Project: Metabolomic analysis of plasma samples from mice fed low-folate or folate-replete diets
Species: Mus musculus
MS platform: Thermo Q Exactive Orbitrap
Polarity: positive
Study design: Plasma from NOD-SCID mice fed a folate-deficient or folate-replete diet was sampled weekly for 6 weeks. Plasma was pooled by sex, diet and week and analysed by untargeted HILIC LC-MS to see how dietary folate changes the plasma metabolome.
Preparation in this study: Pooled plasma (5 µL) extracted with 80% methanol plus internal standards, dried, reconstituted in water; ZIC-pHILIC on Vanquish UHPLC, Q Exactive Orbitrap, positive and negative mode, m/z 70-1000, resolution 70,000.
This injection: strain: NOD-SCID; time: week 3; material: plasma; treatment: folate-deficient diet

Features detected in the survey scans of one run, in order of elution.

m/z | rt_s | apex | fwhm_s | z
125.107 | 422 | 2.0e5 | 17 | -
104.067 | 422 | 1.4e5 | 7 | -
772.582 | 422 | 9.0e4 | 20 | -
217.155 | 423 | 8.7e5 | 14 | 1
166.072 | 423 | 7.9e5 | 14 | -
212.112 | 423 | 1.7e5 | 52 | -
211.169 | 423 | 9.4e4 | 8 | -
168.065 | 423 | 9.0e4 | 27 | -
184.108 | 425 | 1.8e5 | 27 | -
341.174 | 425 | 1.7e5 | 11 | -
212.128 | 425 | 1.5e5 | 19 | -
745.254 | 425 | 1.5e5 | 8 | -
447.347 | 425 | 1.2e5 | 32 | -
226.107 | 425 | 9.8e4 | 8 | -
277.199 | 425 | 9.4e4 | 15 | -
198.124 | 425 | 8.6e4 | 13 | -
731.604 | 426 | 1.2e5 | 21 | -
393.290 | 426 | 9.0e4 | 7 | -
129.105 | 426 | 8.7e4 | 20 | -
212.081 | 427 | 3.1e5 | 22 | -
202.065 | 427 | 1.7e5 | 17 | -
232.118 | 427 | 1.5e5 | 28 | -
278.065 | 427 | 1.3e5 | 13 | -
297.159 | 427 | 1.0e5 | 15 | -
115.075 | 427 | 1.0e5 | 26 | -
84.081 | 428 | 7.2e5 | 14 | -
168.069 | 428 | 5.6e5 | 66 | -
129.102 | 428 | 5.6e5 | 12 | -
178.107 | 428 | 5.2e5 | 11 | -
927.797 | 428 | 4.9e5 | 9 | -
118.052 | 428 | 4.4e5 | 14 | -
524.216 | 428 | 2.1e5 | 14 | -
212.078 | 428 | 1.9e5 | 22 | -
275.039 | 428 | 1.8e5 | 15 | -
257.186 | 428 | 1.8e5 | 15 | -
172.097 | 428 | 1.7e5 | 27 | -
192.131 | 428 | 1.5e5 | 47 | -
207.019 | 428 | 1.2e5 | 14 | -
234.012 | 428 | 1.1e5 | 9 | -
219.174 | 428 | 9.9e4 | 18 | -
87.511 | 428 | 9.7e4 | 40 | -
118.082 | 429 | 8.4e5 | 7 | -
257.074 | 429 | 5.4e5 | 11 | -
356.218 | 429 | 2.5e5 | 15 | -
317.111 | 429 | 2.4e5 | 15 | -
301.111 | 429 | 1.7e5 | 14 | -
759.106 | 429 | 1.5e5 | 11 | -
196.064 | 429 | 1.3e5 | 17 | -
352.171 | 429 | 1.1e5 | 8 | -
84.508 | 429 | 1.0e5 | 20 | -
182.048 | 429 | 9.2e4 | 11 | -
118.092 | 430 | 4.4e5 | 12 | -
212.175 | 430 | 3.5e5 | 24 | -
273.048 | 430 | 2.3e5 | 9 | -
87.399 | 430 | 2.0e5 | 21 | -
244.118 | 430 | 1.9e5 | 19 | -
118.065 | 430 | 1.8e5 | 13 | -
396.168 | 430 | 1.8e5 | 17 | -
422.184 | 430 | 1.7e5 | 15 | -
505.221 | 430 | 1.2e5 | 9 | -
213.160 | 430 | 1.1e5 | 22 | -
151.112 | 430 | 8.6e4 | 14 | -
734.258 | 432 | 9.2e5 | 18 | 1
118.091 | 432 | 8.5e5 | 14 | -
262.091 | 432 | 5.9e5 | 14 | -
118.121 | 432 | 5.8e5 | 7 | -
283.126 | 432 | 5.2e5 | 15 | -
123.097 | 432 | 4.6e5 | 13 | -
273.041 | 432 | 3.6e5 | 14 | -
374.213 | 432 | 2.7e5 | 11 | -
80.049 | 432 | 2.4e5 | 22 | -
373.138 | 432 | 1.9e5 | 18 | -
118.101 | 432 | 1.6e5 | 7 | -
223.033 | 432 | 1.4e5 | 7 | -
296.079 | 432 | 1.3e5 | 7 | -
118.072 | 432 | 1.2e5 | 14 | -
438.179 | 432 | 1.1e5 | 19 | -
125.084 | 432 | 8.6e4 | 11 | -
159.113 | 433 | 4.3e5 | 14 | -
152.057 | 433 | 3.7e5 | 5 | -
835.119 | 433 | 3.3e5 | 7 | -
296.132 | 433 | 3.2e5 | 15 | -
221.034 | 433 | 2.8e5 | 12 | -
759.015 | 433 | 2.6e5 | 9 | -
176.128 | 433 | 2.2e5 | 18 | -
270.148 | 433 | 1.7e5 | 13 | -
84.044 | 433 | 1.6e5 | 12 | -
192.074 | 433 | 1.6e5 | 14 | -
96.068 | 433 | 1.4e5 | 12 | -
228.123 | 433 | 1.3e5 | 21 | -
299.100 | 433 | 1.1e5 | 14 | -
811.665 | 433 | 1.1e5 | 15 | -
97.076 | 433 | 1.0e5 | 22 | -
162.050 | 434 | 9.2e5 | 15 | -
126.103 | 434 | 6.4e5 | 84 | -
96.081 | 434 | 4.1e5 | 13 | -
170.085 | 434 | 2.5e5 | 15 | -
193.095 | 434 | 2.5e5 | 17 | -
232.014 | 434 | 2.5e5 | 17 | -
76.088 | 434 | 2.2e5 | 14 | -
73.078 | 434 | 1.8e5 | 14 | -
410.184 | 434 | 1.5e5 | 14 | -
226.180 | 434 | 1.3e5 | 20 | -
84.285 | 434 | 1.2e5 | 15 | -
731.260 | 434 | 1.2e5 | 15 | -
210.113 | 434 | 1.1e5 | 13 | -
90.066 | 434 | 9.7e4 | 9 | -
362.138 | 434 | 9.3e4 | 25 | -
400.887 | 434 | 9.2e4 | 9 | -
618.181 | 435 | 5.5e5 | 49 | -
175.023 | 435 | 5.0e5 | 12 | -
125.090 | 435 | 4.3e5 | 20 | -
171.090 | 435 | 3.4e5 | 18 | -
109.076 | 435 | 2.5e5 | 14 | -
252.087 | 435 | 2.0e5 | 9 | -
207.063 | 435 | 1.7e5 | 11 | -
152.082 | 435 | 1.1e5 | 18 | -
81.472 | 435 | 9.3e4 | 14 | -
140.082 | 435 | 9.2e4 | 24 | -
227.139 | 436 | 9.9e5 | 13 | -
500.297 | 436 | 4.4e5 | 18 | 1
614.180 | 436 | 4.1e5 | 44 | -
212.013 | 436 | 3.4e5 | 30 | -
739.268 | 436 | 1.7e5 | 20 | -
249.127 | 436 | 1.5e5 | 13 | -
170.033 | 436 | 1.2e5 | 13 | -
735.571 | 436 | 9.0e4 | 20 | -
187.108 | 437 | 4.5e5 | 25 | -
212.109 | 437 | 3.0e5 | 25 | -
140.118 | 437 | 2.0e5 | 35 | -
271.092 | 437 | 1.4e5 | 9 | -
153.041 | 437 | 1.3e5 | 11 | -
197.005 | 437 | 1.2e5 | 8 | -
658.205 | 437 | 1.2e5 | 8 | -
115.095 | 437 | 9.9e4 | 21 | -
834.717 | 439 | 1.0e6 | 24 | -
834.416 | 439 | 5.0e5 | 19 | -
834.315 | 439 | 3.2e5 | 15 | -
150.058 | 439 | 2.9e5 | 12 | -
277.089 | 439 | 1.8e5 | 9 | -
981.704 | 439 | 1.7e5 | 12 | -
758.924 | 439 | 1.6e5 | 9 | -
162.112 | 439 | 1.4e5 | 11 | -
197.053 | 439 | 1.3e5 | 8 | -
272.150 | 439 | 1.1e5 | 7 | -
834.817 | 440 | 6.3e5 | 31 | -
127.050 | 440 | 3.7e5 | 12 | -
221.092 | 440 | 1.7e5 | 24 | -
175.071 | 440 | 1.7e5 | 9 | -
304.175 | 440 | 1.5e5 | 17 | -
102.091 | 440 | 9.9e4 | 47 | -
247.129 | 440 | 9.0e4 | 9 | -
306.081 | 441 | 1.1e6 | 14 | 1
834.516 | 441 | 1.1e6 | 18 | -
927.129 | 441 | 1.0e6 | 22 | 3
927.574 | 441 | 7.7e5 | 27 | -
927.017 | 441 | 6.3e5 | 21 | 3
116.064 | 441 | 5.4e5 | 15 | -
926.906 | 441 | 2.7e5 | 27 | -
212.016 | 441 | 2.5e5 | 6 | -
158.045 | 441 | 2.2e5 | 12 | -
929.905 | 441 | 1.2e5 | 8 | -
128.954 | 441 | 9.7e4 | 6 | -
121.081 | 442 | 1.1e6 | 5 | -
284.099 | 442 | 9.7e5 | 14 | 1
117.068 | 442 | 4.9e5 | 5 | -
835.016 | 442 | 4.4e5 | 14 | -
212.178 | 442 | 3.0e5 | 8 | -
927.908 | 443 | 2.8e5 | 17 | -
981.927 | 443 | 1.7e5 | 6 | -
237.911 | 443 | 1.2e5 | 14 | -
155.011 | 445 | 5.2e5 | 12 | -
322.055 | 445 | 4.4e5 | 15 | -
198.974 | 445 | 2.3e5 | 14 | -
729.244 | 445 | 1.9e5 | 12 | -
176.992 | 445 | 1.7e5 | 9 | -
332.145 | 445 | 1.7e5 | 15 | -
120.102 | 445 | 1.4e5 | 7 | -
156.138 | 445 | 1.3e5 | 61 | -
100.039 | 445 | 1.3e5 | 8 | -
371.122 | 446 | 2.8e5 | 13 | -
963.252 | 446 | 2.0e5 | 9 | -
116.038 | 447 | 1.2e6 | 9 | -
981.258 | 447 | 4.1e5 | 8 | -
221.017 | 447 | 3.1e5 | 14 | -
154.027 | 447 | 2.2e5 | 11 | -
964.029 | 447 | 1.9e5 | 12 | -
98.984 | 447 | 1.5e5 | 15 | -
163.111 | 447 | 1.4e5 | 11 | -
506.348 | 447 | 1.2e5 | 9 | -
249.185 | 447 | 1.1e5 | 13 | -
219.019 | 448 | 6.2e5 | 14 | -
157.097 | 448 | 6.1e5 | 14 | -
194.048 | 448 | 3.3e5 | 14 | -
963.358 | 448 | 2.3e5 | 7 | -
297.080 | 448 | 2.2e5 | 9 | -
81.248 | 448 | 1.4e5 | 8 | -
192.131 | 448 | 1.4e5 | 21 | -
404.148 | 448 | 1.2e5 | 18 | -
138.053 | 449 | 9.3e5 | 11 | -
121.087 | 449 | 5.1e5 | 11 | -
498.281 | 449 | 3.6e5 | 15 | -
966.579 | 449 | 3.5e5 | 8 | -
278.123 | 449 | 3.0e5 | 18 | -
166.048 | 449 | 2.3e5 | 12 | -
416.028 | 449 | 2.0e5 | 20 | -
203.139 | 449 | 1.5e5 | 14 | -
107.619 | 449 | 1.3e5 | 21 | -
98.060 | 449 | 1.2e5 | 8 | -
814.686 | 449 | 1.2e5 | 7 | -
107.594 | 449 | 1.2e5 | 18 | -
160.035 | 451 | 1.1e6 | 13 | -
737.253 | 451 | 4.8e5 | 14 | 1
962.133 | 451 | 3.6e5 | 9 | -
871.523 | 451 | 3.2e5 | 9 | -
333.172 | 451 | 2.5e5 | 18 | -
142.086 | 451 | 2.4e5 | 15 | -
368.166 | 451 | 1.9e5 | 8 | -
205.003 | 451 | 1.7e5 | 12 | -
166.144 | 451 | 1.2e5 | 41 | -
107.632 | 451 | 1.1e5 | 15 | -
125.107 | 451 | 1.1e5 | 32 | -
116.076 | 452 | 1.1e6 | 14 | -
160.097 | 452 | 7.0e5 | 17 | -
834.917 | 452 | 5.6e5 | 8 | -
969.919 | 452 | 4.3e5 | 9 | -
122.088 | 452 | 3.8e5 | 15 | -
231.134 | 452 | 3.6e5 | 12 | -
872.228 | 452 | 3.4e5 | 12 | -
981.369 | 452 | 3.1e5 | 7 | -
116.079 | 452 | 2.9e5 | 8 | -
113.071 | 452 | 1.8e5 | 62 | -
866.025 | 452 | 1.7e5 | 7 | -
208.155 | 452 | 1.5e5 | 17 | -
225.033 | 452 | 1.5e5 | 13 | -
165.088 | 452 | 1.1e5 | 12 | -
420.331 | 452 | 1.0e5 | 9 | -
151.097 | 452 | 9.6e4 | 12 | -
107.657 | 452 | 9.1e4 | 9 | -
115.076 | 452 | 9.1e4 | 17 | -
969.474 | 453 | 3.3e5 | 19 | -
962.023 | 453 | 2.3e5 | 11 | -
981.591 | 453 | 2.0e5 | 22 | -
74.072 | 453 | 1.8e5 | 11 | -
241.155 | 454 | 4.6e5 | 19 | -
143.082 | 454 | 2.8e5 | 12 | -
87.399 | 454 | 1.1e5 | 25 | -
211.105 | 455 | 6.3e5 | 12 | -
224.113 | 455 | 3.8e5 | 12 | -
107.644 | 455 | 1.6e5 | 17 | -
143.118 | 455 | 1.3e5 | 11 | -
246.095 | 455 | 1.2e5 | 15 | -
217.155 | 456 | 6.6e5 | 14 | -
835.117 | 456 | 2.3e5 | 14 | -
439.210 | 456 | 1.2e5 | 7 | -
219.174 | 456 | 1.1e5 | 15 | -
966.804 | 458 | 4.9e5 | 11 | -
217.118 | 458 | 4.3e5 | 25 | -
107.620 | 458 | 2.3e5 | 25 | -
175.058 | 458 | 1.5e5 | 9 | -
453.234 | 458 | 1.2e5 | 6 | -
107.606 | 458 | 1.0e5 | 27 | -
126.091 | 459 | 3.4e5 | 12 | -
223.108 | 459 | 2.4e5 | 11 | -
107.632 | 459 | 1.6e5 | 14 | -
797.249 | 460 | 6.8e5 | 17 | 1
437.132 | 460 | 2.1e5 | 18 | -
113.035 | 460 | 2.0e5 | 13 | -
107.049 | 460 | 1.7e5 | 12 | -
242.019 | 460 | 1.5e5 | 11 | -
118.065 | 461 | 1.1e6 | 15 | -
144.096 | 461 | 5.6e5 | 13 | -
137.060 | 461 | 5.4e5 | 14 | -
212.105 | 461 | 4.6e5 | 17 | -
963.357 | 461 | 1.9e5 | 7 | 3
241.116 | 461 | 1.4e5 | 6 | -
734.568 | 461 | 1.4e5 | 13 | -
95.024 | 461 | 1.3e5 | 9 | -
145.087 | 461 | 1.2e5 | 9 | -
107.817 | 461 | 1.1e5 | 13 | -
219.134 | 462 | 6.5e5 | 12 | -
91.054 | 462 | 5.7e5 | 14 | -
874.230 | 462 | 3.7e5 | 26 | -
963.581 | 462 | 3.5e5 | 20 | -
834.517 | 462 | 3.5e5 | 8 | -
183.078 | 462 | 3.1e5 | 17 | -
212.109 | 462 | 2.7e5 | 17 | -
141.066 | 462 | 2.2e5 | 21 | -
807.276 | 462 | 2.2e5 | 14 | -
77.038 | 462 | 1.6e5 | 11 | -
289.139 | 462 | 1.5e5 | 13 | -
137.073 | 462 | 1.3e5 | 6 | -
226.045 | 463 | 1.2e6 | 18 | 1
121.065 | 463 | 7.8e5 | 14 | -
173.082 | 463 | 6.2e5 | 13 | -
95.049 | 463 | 4.0e5 | 12 | -
872.225 | 463 | 3.9e5 | 24 | -
958.580 | 463 | 3.0e5 | 13 | 3
129.092 | 463 | 2.9e5 | 14 | -
962.583 | 463 | 2.7e5 | 9 | -
990.596 | 463 | 2.1e5 | 13 | -
965.585 | 463 | 2.1e5 | 18 | -
128.071 | 463 | 2.0e5 | 31 | -
171.090 | 463 | 1.9e5 | 17 | -
155.071 | 463 | 1.8e5 | 13 | -
206.081 | 463 | 1.5e5 | 8 | -
107.595 | 463 | 1.5e5 | 17 | -
98.078 | 463 | 1.5e5 | 7 | -
960.467 | 465 | 3.6e5 | 9 | -
961.800 | 465 | 3.2e5 | 7 | -
971.476 | 465 | 3.1e5 | 12 | -
864.526 | 465 | 2.2e5 | 9 | -
164.071 | 465 | 1.6e5 | 11 | -
429.101 | 465 | 1.6e5 | 11 | -
959.023 | 465 | 1.3e5 | 7 | -
136.034 | 465 | 1.2e5 | 9 | -
164.999 | 465 | 9.2e4 | 8 | -
204.063 | 466 | 8.9e5 | 12 | -
988.593 | 466 | 4.1e5 | 9 | -
966.693 | 466 | 3.5e5 | 18 | 3
960.357 | 466 | 2.8e5 | 9 | -
835.017 | 466 | 2.6e5 | 11 | -
891.637 | 466 | 2.4e5 | 13 | -
958.465 | 466 | 2.1e5 | 12 | -
867.725 | 466 | 1.7e5 | 11 | -
129.064 | 466 | 1.7e5 | 12 | -
961.132 | 466 | 1.7e5 | 8 | -
205.086 | 466 | 1.5e5 | 26 | -
871.627 | 467 | 9.3e5 | 5 | -
872.026 | 467 | 7.8e5 | 9 | -
871.926 | 467 | 7.8e5 | 24 | -
212.085 | 467 | 6.5e5 | 21 | -
236.073 | 467 | 5.5e5 | 61 | -
963.912 | 467 | 3.3e5 | 15 | -
796.028 | 467 | 3.1e5 | 5 | -
107.632 | 467 | 2.3e5 | 13 | -
115.050 | 467 | 2.2e5 | 15 | -
107.608 | 467 | 2.1e5 | 35 | -
260.059 | 467 | 1.9e5 | 13 | -
136.082 | 467 | 1.9e5 | 7 | -
193.095 | 467 | 1.8e5 | 60 | -
258.145 | 467 | 1.8e5 | 31 | -
107.657 | 467 | 1.3e5 | 17 | -
107.805 | 467 | 1.3e5 | 25 | -
107.855 | 467 | 1.2e5 | 19 | -
972.589 | 468 | 6.9e5 | 27 | -
794.481 | 468 | 3.6e5 | 13 | -
963.470 | 468 | 3.4e5 | 9 | -
988.926 | 468 | 3.2e5 | 11 | -
792.659 | 468 | 2.9e5 | 38 | -
988.702 | 468 | 2.6e5 | 7 | -
990.704 | 468 | 1.7e5 | 11 | -
107.818 | 468 | 1.5e5 | 11 | -
204.087 | 468 | 1.5e5 | 21 | -
792.479 | 468 | 1.4e5 | 8 | -
97.069 | 468 | 1.4e5 | 12 | -
972.256 | 469 | 9.5e5 | 12 | -
874.129 | 469 | 6.5e5 | 13 | -
972.918 | 469 | 5.1e5 | 19 | -
793.934 | 469 | 3.6e5 | 38 | -
876.125 | 469 | 2.8e5 | 9 | -
190.144 | 469 | 1.7e5 | 9 | -
960.693 | 469 | 1.6e5 | 9 | -
794.208 | 471 | 8.4e5 | 12 | -
889.735 | 471 | 1.7e5 | 8 | -
794.026 | 472 | 8.7e5 | 24 | -
162.167 | 472 | 7.4e5 | 6 | -
871.726 | 472 | 7.1e5 | 26 | -
872.325 | 472 | 3.0e5 | 5 | -
969.584 | 472 | 2.7e5 | 12 | -
107.620 | 472 | 2.2e5 | 11 | -
212.015 | 472 | 2.1e5 | 15 | -
180.069 | 472 | 1.7e5 | 8 | -
780.550 | 472 | 1.5e5 | 5 | -
107.842 | 472 | 1.4e5 | 18 | -
97.058 | 472 | 1.2e5 | 9 | -
162.059 | 473 | 1.1e6 | 14 | -
972.367 | 473 | 8.3e5 | 19 | -
161.092 | 473 | 6.4e5 | 13 | -
971.362 | 473 | 4.8e5 | 26 | -
794.573 | 473 | 4.6e5 | 32 | -
144.066 | 473 | 4.1e5 | 15 | -
273.108 | 474 | 1.2e6 | 20 | 1
973.030 | 474 | 4.4e5 | 18 | -
973.141 | 474 | 3.6e5 | 36 | -
962.463 | 474 | 2.6e5 | 11 | -
103.039 | 474 | 2.0e5 | 10 | -
396.916 | 474 | 1.9e5 | 43 | -
123.964 | 474 | 1.7e5 | 14 | -
893.831 | 474 | 1.5e5 | 9 | -
794.117 | 475 | 1.2e6 | 11 | -
873.128 | 475 | 1.2e6 | 11 | -
971.030 | 475 | 1.2e6 | 26 | -
969.251 | 475 | 7.8e5 | 27 | -
874.830 | 475 | 5.1e5 | 15 | -
973.252 | 475 | 4.8e5 | 12 | -
966.471 | 475 | 4.1e5 | 13 | -
869.228 | 475 | 3.0e5 | 12 | -
948.579 | 475 | 2.7e5 | 21 | -
133.061 | 475 | 2.4e5 | 14 | -
